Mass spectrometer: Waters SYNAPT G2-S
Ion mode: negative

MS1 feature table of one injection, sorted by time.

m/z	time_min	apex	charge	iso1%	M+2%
839.554	11.81	5.7e2	-	-	-
859.522	11.83	1.5e3	-	-	-
340.285	11.83	1.1e3	-	-	-
783.495	11.83	5.7e2	-	-	-
428.316	11.86	6.4e2	-	-	-
725.525	11.86	5.4e2	-	-	-
313.238	11.90	2.6e3	-	-	-
821.512	11.90	6.9e2	-	-	-
789.565	11.94	1.1e3	-	-	-
844.500	11.94	9.8e2	-	-	-
761.490	11.94	9.2e2	-	-	-
439.285	11.94	8.2e2	1	37	-
829.578	11.94	6.8e2	-	-	-
758.535	11.94	6.1e2	-	-	-
899.565	11.94	6.0e2	-	-	-
791.489	11.94	5.9e2	-	-	-
842.515	11.94	5.1e2	-	-	-
763.510	11.96	4.9e3	-	-	-
671.465	11.96	2.9e3	-	-	-
353.343	11.96	2.7e3	-	-	-
666.603	11.96	2.7e3	1	50	-
451.319	11.96	2.3e3	1	25	-
875.562	11.96	1.6e3	-	-	-
697.478	11.96	1.4e3	-	-	-
733.501	11.96	1.3e3	-	-	-
693.471	11.96	1.3e3	-	-	-
835.528	11.96	1.2e3	-	-	-
740.639	11.96	1.2e3	-	-	-
868.473	11.96	1.2e3	-	-	-
437.267	11.96	1.2e3	1	33	-
673.479	11.96	1.1e3	-	-	-
717.524	11.96	1.1e3	-	-	-
795.512	11.96	1.0e3	-	-	-
582.510	11.96	9.5e2	-	-	-
117.929	11.96	9.4e2	-	-	-
690.508	11.96	8.6e2	-	-	-
784.547	11.96	7.6e2	-	-	-
808.554	11.96	7.0e2	-	-	-
718.509	11.96	6.8e2	-	-	-
700.497	11.96	6.7e2	-	-	-
828.498	11.96	6.2e2	-	-	-
798.540	11.96	6.1e2	-	-	-
692.618	11.96	4.9e2	-	-	-
397.369	11.96	4.9e2	-	-	-
723.498	11.98	1.5e3	-	-	-
831.589	11.98	1.4e3	-	-	-
836.546	11.98	1.2e3	-	-	-
696.468	11.98	9.8e2	-	-	-
832.547	11.98	7.9e2	-	-	-
701.510	11.98	7.7e2	-	-	-
815.577	11.98	7.4e2	-	-	-
796.584	11.98	6.7e2	-	-	-
358.242	11.98	6.7e2	-	-	-
705.507	11.98	6.4e2	-	-	-
746.551	11.98	6.4e2	-	-	-
719.461	11.98	6.3e2	1	68	-
844.483	11.98	5.8e2	-	-	-
779.586	11.98	5.7e2	-	-	-
772.479	11.99	1.1e3	1	51	-
838.526	11.99	5.4e2	-	-	-
694.634	12.01	3.0e3	1	54	-
366.247	12.01	1.4e3	-	-	-
731.525	12.01	1.4e3	1	49	-
639.495	12.01	1.3e3	1	44	-
841.500	12.01	1.3e3	-	-	-
349.235	12.01	9.8e2	-	-	-
604.362	12.01	8.7e2	-	-	-
463.452	12.01	7.0e2	-	-	-
719.487	12.01	6.8e2	-	-	-
806.566	12.01	6.8e2	-	-	-
423.289	12.01	6.6e2	-	-	-
815.535	12.01	6.5e2	1	80	-
702.508	12.01	6.4e2	-	-	-
832.576	12.01	6.2e2	1	48	-
831.563	12.01	6.1e2	-	-	-
767.492	12.01	5.7e2	-	-	-
802.533	12.01	5.2e2	-	-	-
826.558	12.01	5.2e2	-	-	-
845.508	12.01	4.9e2	-	-	-
789.505	12.03	1.3e3	-	-	-
834.529	12.03	1.1e3	-	-	-
734.506	12.03	1.0e3	-	-	-
620.600	12.03	9.4e2	-	-	-
823.540	12.03	6.3e2	-	-	-
844.470	12.03	5.9e2	-	-	-
816.565	12.03	5.5e2	-	-	-
772.471	12.05	9.7e2	1	58	-
422.230	12.05	5.3e2	-	-	-
136.892	12.06	5.9e2	-	-	-
308.296	12.08	1.7e3	-	-	-
400.252	12.08	1.3e3	-	-	-
746.509	12.11	3.3e3	-	-	-
786.508	12.11	1.3e3	-	-	-
842.502	12.11	1.0e3	-	-	-
803.573	12.11	9.7e2	-	-	-
759.509	12.11	9.1e2	-	-	-
864.455	12.11	6.9e2	-	-	-
886.559	12.11	6.1e2	-	-	-
842.555	12.11	6.0e2	-	-	-
854.555	12.11	5.5e2	-	-	-
